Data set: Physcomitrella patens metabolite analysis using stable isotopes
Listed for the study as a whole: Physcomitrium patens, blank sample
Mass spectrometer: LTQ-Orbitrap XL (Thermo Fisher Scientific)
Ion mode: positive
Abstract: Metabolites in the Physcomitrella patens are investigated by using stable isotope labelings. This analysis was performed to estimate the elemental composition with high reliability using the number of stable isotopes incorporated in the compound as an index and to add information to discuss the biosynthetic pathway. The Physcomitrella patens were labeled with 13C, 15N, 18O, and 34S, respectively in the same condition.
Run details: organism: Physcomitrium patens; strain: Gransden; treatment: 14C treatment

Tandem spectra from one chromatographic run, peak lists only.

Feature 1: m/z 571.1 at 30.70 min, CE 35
571.2 (21)  555.2 (15)  554.2 (17)  553.6 (6)  447.1 (69)  446.1 (75)  445.1 (33)  437.0 (10)  421.2 (95)  420.2 (100)  419.1 (46)  395.1 (32)  288.1 (7)  287.0 (12)

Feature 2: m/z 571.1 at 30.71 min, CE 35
556.2 (4)  555.1 (8)  554.4 (4)  448.2 (16)  447.1 (64)  446.1 (17)  445.1 (4)  437.1 (8)  422.2 (21)  421.2 (100)  420.1 (20)  419.1 (6)  396.3 (4)  395.2 (28)

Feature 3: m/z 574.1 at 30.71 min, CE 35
556.1 (10)  449.1 (14)  448.2 (69)  447.2 (50)  446.2 (8)  438.1 (11)  437.1 (8)  423.1 (22)  422.2 (100)  421.2 (83)  420.2 (10)  397.3 (5)  396.2 (24)  395.1 (23)

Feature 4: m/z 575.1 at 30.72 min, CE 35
557.2 (14)  450.2 (13)  449.1 (61)  448.1 (54)  447.4 (28)  439.1 (14)  438.2 (10)  424.2 (16)  423.2 (76)  422.2 (100)  421.3 (43)  397.2 (21)  396.2 (29)  395.1 (11)

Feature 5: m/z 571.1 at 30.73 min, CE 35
571.2 (4)  555.2 (6)  554.2 (7)  553.1 (19)  447.1 (46)  446.1 (30)  445.1 (80)  437.1 (6)  421.2 (74)  420.1 (35)  419.2 (100)  405.2 (4)  395.2 (18)  287.2 (12)

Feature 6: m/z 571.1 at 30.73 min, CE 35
556.2 (3)  555.2 (7)  448.1 (15)  447.1 (67)  446.2 (12)  437.1 (9)  422.1 (19)  421.2 (100)  420.4 (21)  419.1 (3)  405.2 (3)  396.1 (6)  395.2 (28)  287.2 (4)

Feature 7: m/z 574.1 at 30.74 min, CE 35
556.1 (9)  449.1 (16)  448.1 (66)  447.2 (38)  446.3 (7)  438.1 (9)  437.1 (7)  423.2 (24)  422.1 (100)  421.2 (69)  420.3 (9)  397.2 (6)  396.1 (29)  395.1 (23)

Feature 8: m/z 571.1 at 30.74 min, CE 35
571.1 (14)  555.1 (9)  554.1 (11)  537.2 (4)  447.1 (72)  446.1 (44)  445.1 (23)  437.2 (8)  421.2 (100)  420.3 (54)  419.3 (33)  395.1 (34)  394.4 (4)  287.1 (7)

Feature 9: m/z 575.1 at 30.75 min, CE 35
557.2 (11)  450.1 (13)  449.1 (53)  448.1 (64)  447.2 (20)  439.1 (11)  438.1 (11)  424.2 (18)  423.2 (81)  422.2 (100)  421.1 (37)  397.1 (21)  396.1 (32)  395.2 (12)

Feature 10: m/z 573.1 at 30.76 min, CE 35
571.2 (77)  553.1 (8)  449.1 (8)  448.1 (25)  447.1 (57)  446.2 (22)  445.1 (40)  423.1 (11)  422.2 (40)  421.2 (100)  420.1 (25)  419.2 (45)  396.2 (11)  395.1 (30)

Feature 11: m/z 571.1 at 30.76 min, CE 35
571.2 (13)  554.1 (7)  553.1 (18)  446.2 (23)  445.1 (76)  420.1 (22)  419.2 (100)  287.1 (10)

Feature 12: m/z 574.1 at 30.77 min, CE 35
574.2 (5)  556.1 (8)  449.1 (18)  448.2 (63)  447.3 (47)  438.1 (9)  437.1 (4)  423.2 (28)  422.2 (100)  421.2 (77)  420.3 (7)  397.2 (8)  396.1 (31)  395.1 (23)

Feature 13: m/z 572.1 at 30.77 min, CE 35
572.2 (9)  555.2 (8)  554.2 (11)  553.3 (4)  447.1 (59)  446.1 (38)  445.1 (27)  437.1 (7)  421.1 (100)  420.2 (52)  419.1 (35)  410.3 (6)  395.1 (28)  287.1 (7)

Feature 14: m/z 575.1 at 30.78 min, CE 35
557.2 (13)  450.1 (19)  449.2 (63)  448.2 (57)  447.3 (17)  439.1 (11)  438.1 (7)  424.2 (24)  423.2 (91)  422.3 (100)  421.3 (34)  397.2 (27)  396.2 (29)  395.1 (10)

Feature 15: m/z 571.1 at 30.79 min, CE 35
555.2 (6)  554.2 (8)  553.1 (20)  447.1 (43)  446.2 (31)  445.1 (89)  437.2 (6)  421.2 (70)  420.2 (38)  419.1 (100)  410.3 (7)  395.2 (18)  393.3 (4)  287.2 (15)

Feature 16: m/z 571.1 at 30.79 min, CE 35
556.3 (4)  555.1 (8)  448.1 (16)  447.1 (61)  446.3 (14)  437.1 (5)  422.2 (25)  421.1 (100)  420.3 (18)  419.2 (5)  411.3 (5)  396.3 (8)  395.1 (30)  287.1 (4)

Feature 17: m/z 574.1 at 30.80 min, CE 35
556.2 (8)  449.2 (15)  448.1 (61)  447.2 (29)  446.3 (4)  438.1 (8)  423.1 (24)  422.2 (100)  421.2 (56)  420.4 (8)  411.2 (4)  397.1 (6)  396.2 (26)  395.2 (16)

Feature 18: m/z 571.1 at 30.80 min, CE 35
571.1 (15)  555.1 (10)  554.2 (13)  553.3 (6)  447.1 (62)  446.2 (51)  445.2 (26)  437.2 (7)  421.1 (100)  420.2 (64)  419.1 (31)  410.3 (16)  395.2 (26)  287.1 (8)

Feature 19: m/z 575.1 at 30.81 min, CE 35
557.2 (16)  450.2 (20)  449.1 (81)  448.1 (55)  447.2 (13)  439.2 (13)  424.2 (31)  423.1 (100)  422.3 (85)  421.3 (32)  413.2 (7)  397.1 (28)  396.2 (26)  395.2 (8)

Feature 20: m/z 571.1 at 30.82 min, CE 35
555.2 (5)  554.2 (10)  553.1 (23)  447.1 (37)  446.1 (31)  445.1 (83)  421.2 (58)  420.3 (39)  419.1 (100)  411.3 (6)  410.2 (17)  409.2 (6)  395.1 (17)  287.1 (11)

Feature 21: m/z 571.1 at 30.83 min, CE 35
555.2 (7)  448.2 (13)  447.1 (59)  446.1 (9)  445.2 (3)  437.2 (5)  422.3 (19)  421.2 (100)  420.2 (12)  419.2 (5)  411.2 (6)  410.2 (4)  396.2 (4)  395.1 (29)

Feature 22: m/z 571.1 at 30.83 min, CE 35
571.2 (16)  555.2 (9)  554.1 (13)  553.4 (9)  447.2 (66)  446.1 (57)  445.2 (27)  421.1 (100)  420.1 (69)  419.2 (37)  411.4 (9)  410.3 (22)  395.2 (27)  287.1 (9)

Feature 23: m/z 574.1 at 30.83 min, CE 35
556.2 (10)  555.2 (6)  449.2 (16)  448.1 (63)  447.1 (45)  446.2 (6)  423.1 (20)  422.2 (100)  421.2 (71)  420.4 (11)  412.2 (8)  411.3 (7)  396.2 (21)  395.2 (24)

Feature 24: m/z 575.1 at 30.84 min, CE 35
557.2 (16)  450.2 (16)  449.2 (62)  448.1 (62)  447.2 (21)  439.1 (9)  424.2 (23)  423.2 (91)  422.3 (100)  421.3 (36)  412.3 (12)  397.2 (25)  396.2 (26)  395.2 (10)

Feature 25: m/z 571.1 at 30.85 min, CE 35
554.1 (8)  553.1 (20)  447.2 (36)  446.1 (29)  445.1 (78)  421.2 (52)  420.2 (37)  419.1 (100)  411.3 (6)  410.3 (16)  409.4 (7)  395.2 (13)  393.2 (5)  287.1 (10)

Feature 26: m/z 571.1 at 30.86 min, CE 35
555.2 (7)  448.2 (10)  447.1 (61)  446.2 (9)  445.4 (3)  422.2 (15)  421.2 (100)  420.2 (15)  419.2 (4)  411.3 (7)  410.3 (5)  396.1 (4)  395.1 (27)  287.1 (3)

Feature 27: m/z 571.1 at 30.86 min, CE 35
571.2 (25)  555.1 (10)  554.2 (17)  553.5 (11)  447.2 (71)  446.1 (69)  445.1 (39)  421.1 (100)  420.2 (79)  419.2 (54)  411.3 (12)  410.3 (35)  409.4 (13)  395.2 (26)

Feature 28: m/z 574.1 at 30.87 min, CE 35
556.2 (11)  555.1 (6)  449.2 (10)  448.1 (64)  447.2 (54)  446.3 (7)  438.2 (4)  423.2 (14)  422.2 (100)  421.1 (97)  412.2 (7)  411.3 (6)  396.2 (23)  395.1 (24)

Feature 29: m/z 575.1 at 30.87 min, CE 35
557.2 (17)  450.2 (14)  449.1 (73)  448.1 (41)  447.2 (16)  439.1 (8)  424.1 (18)  423.2 (100)  422.2 (78)  421.1 (25)  412.2 (9)  397.2 (24)  396.2 (21)  395.2 (10)

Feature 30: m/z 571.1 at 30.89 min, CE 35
555.2 (5)  554.2 (9)  553.2 (20)  447.1 (31)  446.1 (30)  445.1 (78)  421.1 (53)  420.1 (36)  419.1 (100)  411.3 (5)  410.3 (17)  409.3 (8)  395.2 (12)  287.1 (10)
